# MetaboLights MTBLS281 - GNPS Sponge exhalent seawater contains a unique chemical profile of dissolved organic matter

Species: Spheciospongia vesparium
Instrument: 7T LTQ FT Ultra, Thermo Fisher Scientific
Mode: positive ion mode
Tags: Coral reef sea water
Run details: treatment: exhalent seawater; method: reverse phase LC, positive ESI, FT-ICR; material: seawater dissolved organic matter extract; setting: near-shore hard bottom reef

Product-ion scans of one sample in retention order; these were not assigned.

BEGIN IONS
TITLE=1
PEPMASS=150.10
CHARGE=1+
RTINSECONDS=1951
95.8770 10
107.9849 57
108.8804 20
110.0275 81
122.0884 100
123.0698 51
132.0962 10
133.0701 56
134.0061 11
135.1529 15
END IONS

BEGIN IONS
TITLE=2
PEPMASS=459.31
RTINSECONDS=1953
207.0200 40
213.1173 46
289.0666 22
325.2650 17
357.0395 21
395.0794 17
403.4026 22
416.3658 19
431.3624 100
441.1727 93
END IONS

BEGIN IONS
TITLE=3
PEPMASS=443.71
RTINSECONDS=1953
241.9088 21
385.2416 22
386.9104 19
397.4837 16
402.2141 42
403.1393 29
408.1812 17
415.3472 16
417.4334 19
425.3657 100
END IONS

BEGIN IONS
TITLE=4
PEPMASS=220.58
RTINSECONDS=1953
165.1401 58
177.1166 37
179.1675 100
180.1262 35
192.0905 79
192.9417 52
202.0115 37
203.1527 96
204.2332 70
205.1189 41
END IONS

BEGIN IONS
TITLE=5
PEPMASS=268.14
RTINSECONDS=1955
95.1051 2
175.7858 5
208.1393 3
212.0428 100
224.1243 3
226.2747 5
240.1409 2
250.0592 8
252.0114 6
253.0876 2
END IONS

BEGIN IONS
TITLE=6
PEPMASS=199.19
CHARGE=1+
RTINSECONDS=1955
96.9373 34
98.0205 31
129.0567 35
142.9335 24
155.0580 77
156.9916 60
159.0987 21
171.1026 100
172.0977 57
181.1202 63
END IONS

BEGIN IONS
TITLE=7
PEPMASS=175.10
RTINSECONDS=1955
104.9670 16
118.9414 31
133.0688 77
133.9213 90
135.0186 37
146.9209 100
147.9240 70
157.0985 30
158.1460 22
159.9743 16
END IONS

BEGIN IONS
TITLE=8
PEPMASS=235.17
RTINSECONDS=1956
135.9925 3
162.8762 3
174.9999 5
179.0945 100
189.1409 6
193.2280 7
204.2035 3
206.8991 11
216.9491 34
217.9800 6
END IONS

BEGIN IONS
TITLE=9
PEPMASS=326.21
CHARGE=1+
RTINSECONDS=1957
262.2788 16
266.9944 12
269.1704 47
270.2205 100
283.3025 12
286.1234 10
290.1335 9
298.0046 10
308.1753 19
309.3476 11
END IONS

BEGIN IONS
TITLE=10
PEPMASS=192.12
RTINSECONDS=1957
110.0102 66
122.0325 38
137.1493 52
149.0236 71
150.0188 100
150.9392 54
164.0446 77
164.9406 65
174.0965 61
174.9969 92
END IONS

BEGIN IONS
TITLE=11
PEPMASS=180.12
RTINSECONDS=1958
112.0325 17
133.9829 24
136.0676 28
136.9000 21
138.1536 100
139.1442 27
152.0598 34
152.9761 31
162.1595 26
162.9944 54
END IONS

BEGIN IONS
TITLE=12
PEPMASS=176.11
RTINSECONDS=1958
82.0541 86
96.0389 22
133.0771 19
133.9420 45
134.9980 89
136.0127 100
148.0304 70
148.9342 37
159.1240 31
161.0767 65
END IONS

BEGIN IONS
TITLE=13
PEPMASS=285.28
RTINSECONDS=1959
173.0284 47
211.0690 49
241.2298 41
242.9931 80
244.1519 83
245.3004 43
257.2241 41
258.2066 92
267.1241 100
268.1446 68
END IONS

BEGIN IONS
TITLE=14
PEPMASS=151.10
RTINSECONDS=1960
95.0926 52
104.9669 24
107.0104 30
109.0632 93
109.9879 62
110.9845 92
123.0112 100
123.9938 69
133.1763 54
133.9553 36
END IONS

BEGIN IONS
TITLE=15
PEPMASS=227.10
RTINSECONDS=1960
154.8083 12
156.8641 27
171.1153 17
180.1140 10
181.0410 20
183.1731 25
185.1510 28
186.0412 50
199.0014 100
212.0694 17
END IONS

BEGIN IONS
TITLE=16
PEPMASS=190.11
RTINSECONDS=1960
108.9370 37
148.0641 39
149.0983 100
150.0277 67
161.0739 14
162.0007 22
163.1374 62
172.1032 21
173.1226 51
175.0973 15
END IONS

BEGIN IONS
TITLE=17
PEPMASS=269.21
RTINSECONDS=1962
125.0738 23
129.0447 20
209.0295 19
212.0869 52
213.1849 100
227.9274 29
240.9387 79
242.1749 27
251.0683 90
252.8939 66
END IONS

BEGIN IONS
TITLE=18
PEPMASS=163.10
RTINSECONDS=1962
94.9129 12
107.0074 36
109.0102 19
121.0332 90
122.1092 93
123.1209 52
135.0247 82
136.0369 100
145.0829 17
146.1228 51
END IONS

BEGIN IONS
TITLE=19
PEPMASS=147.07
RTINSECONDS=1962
53.9488 8
77.0385 8
94.0029 12
105.0321 54
105.9087 48
107.0711 6
119.0582 100
119.9303 51
128.9967 26
129.9797 10
END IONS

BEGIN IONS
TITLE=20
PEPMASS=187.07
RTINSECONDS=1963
118.8794 16
133.0776 19
145.0852 38
145.9527 50
147.0621 59
159.0273 100
159.9831 98
161.1170 20
169.1190 37
172.0271 29
END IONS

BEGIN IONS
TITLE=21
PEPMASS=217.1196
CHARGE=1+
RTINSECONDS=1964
123.0046 15
132.9780 26
157.9460 12
175.1264 100
176.1610 23
177.0993 17
189.0284 39
190.2361 17
199.2015 18
200.1513 17
END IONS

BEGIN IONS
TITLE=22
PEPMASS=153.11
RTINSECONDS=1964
70.8774 22
71.9524 9
97.9734 12
109.9941 63
110.9685 66
112.0388 100
124.9381 29
126.0072 64
134.9848 45
135.9699 51
END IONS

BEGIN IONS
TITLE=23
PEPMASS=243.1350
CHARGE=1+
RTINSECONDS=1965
171.0876 25
173.1301 37
187.1364 29
200.1613 28
201.1745 68
202.0500 69
203.0064 52
215.2719 97
216.0661 66
225.0830 100
END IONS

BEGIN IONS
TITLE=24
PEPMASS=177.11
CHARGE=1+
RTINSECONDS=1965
121.1539 18
133.0899 27
133.9040 31
135.0630 59
135.9382 100
136.9877 60
149.0290 86
150.1214 30
159.0478 52
160.0772 35
END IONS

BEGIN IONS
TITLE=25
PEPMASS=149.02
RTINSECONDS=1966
66.9591 7
83.0947 9
92.9659 13
107.0151 26
107.9982 47
108.9255 15
120.9371 60
121.9877 100
131.0515 21
134.0023 18
END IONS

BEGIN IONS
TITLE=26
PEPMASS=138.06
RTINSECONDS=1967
68.9219 12
81.9645 11
93.9282 17
94.8965 72
95.9532 100
97.0472 50
109.9216 90
110.9953 33
121.1312 37
122.9603 13
END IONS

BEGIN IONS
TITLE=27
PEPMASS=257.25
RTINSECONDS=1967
188.2013 30
197.1639 49
203.2188 44
211.1488 50
215.1378 64
216.1960 36
229.1066 100
230.1975 43
239.1448 53
241.1797 58
END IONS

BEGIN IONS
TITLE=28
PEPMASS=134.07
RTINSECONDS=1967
79.9040 18
92.0481 8
93.0398 98
93.9175 10
97.9717 7
106.0456 100
107.0733 75
115.0406 17
117.0724 15
119.0401 57
END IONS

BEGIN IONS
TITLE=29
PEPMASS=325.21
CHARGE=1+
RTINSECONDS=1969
213.0624 3
268.1049 20
269.1387 100
282.0269 1
297.2464 1
307.1796 2
END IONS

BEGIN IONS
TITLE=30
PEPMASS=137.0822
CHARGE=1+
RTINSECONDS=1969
81.0498 4
93.9973 1
94.9552 100
95.9139 7
97.0288 1
108.9740 19
109.9138 21
118.8882 5
119.9061 11
121.9799 1
END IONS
